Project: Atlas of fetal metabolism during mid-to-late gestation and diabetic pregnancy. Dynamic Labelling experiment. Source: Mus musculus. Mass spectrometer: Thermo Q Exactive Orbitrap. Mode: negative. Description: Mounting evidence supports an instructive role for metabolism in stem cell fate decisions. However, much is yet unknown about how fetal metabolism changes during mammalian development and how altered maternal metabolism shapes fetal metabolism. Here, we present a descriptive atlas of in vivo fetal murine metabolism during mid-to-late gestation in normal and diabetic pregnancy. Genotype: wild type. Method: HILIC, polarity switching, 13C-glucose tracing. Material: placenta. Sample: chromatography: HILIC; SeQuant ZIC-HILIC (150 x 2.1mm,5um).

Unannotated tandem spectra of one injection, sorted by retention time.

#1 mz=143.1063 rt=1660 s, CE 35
51.066 2
64.039 2
89.019 2
99.044 17
100.925 7
143.106 100

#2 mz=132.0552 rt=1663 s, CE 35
61.554 5
62.157 5
63.199 5
77.608 6
85.442 6
88.112 6
115.919 100
116.177 6

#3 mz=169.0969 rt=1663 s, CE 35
68.013 3
71.012 7
125.096 5
140.070 2
143.034 2
165.805 2
169.097 100

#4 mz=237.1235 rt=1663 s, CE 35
150.128 2
193.133 16
237.124 100

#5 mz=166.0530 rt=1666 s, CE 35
79.956 35
80.964 3
166.053 100

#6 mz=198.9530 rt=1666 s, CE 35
84.024 9
128.996 31
135.043 8
137.096 9
155.106 8
159.962 10
180.943 37
198.953 100

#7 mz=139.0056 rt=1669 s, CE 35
79.956 19
80.964 6
89.047 2
139.006 100

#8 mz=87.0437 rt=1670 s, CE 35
82.496 6
87.044 100

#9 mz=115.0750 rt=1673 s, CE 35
62.079 5
71.012 33
71.049 21
90.965 4
99.094 5
115.075 100

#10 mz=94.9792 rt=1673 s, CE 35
76.969 100
94.979 86

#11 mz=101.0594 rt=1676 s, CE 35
60.992 2
101.059 100

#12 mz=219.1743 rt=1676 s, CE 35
70.050 1
139.537 1
219.174 100

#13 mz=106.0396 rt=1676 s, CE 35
64.018 8
65.013 14
88.880 3
90.978 3
106.040 100

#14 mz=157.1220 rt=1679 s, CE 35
75.875 2
113.059 15
113.097 2
130.039 4
134.971 3
157.122 100

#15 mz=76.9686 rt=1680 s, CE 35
59.966 1
76.969 100

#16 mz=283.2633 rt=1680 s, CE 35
55.970 2
283.263 100
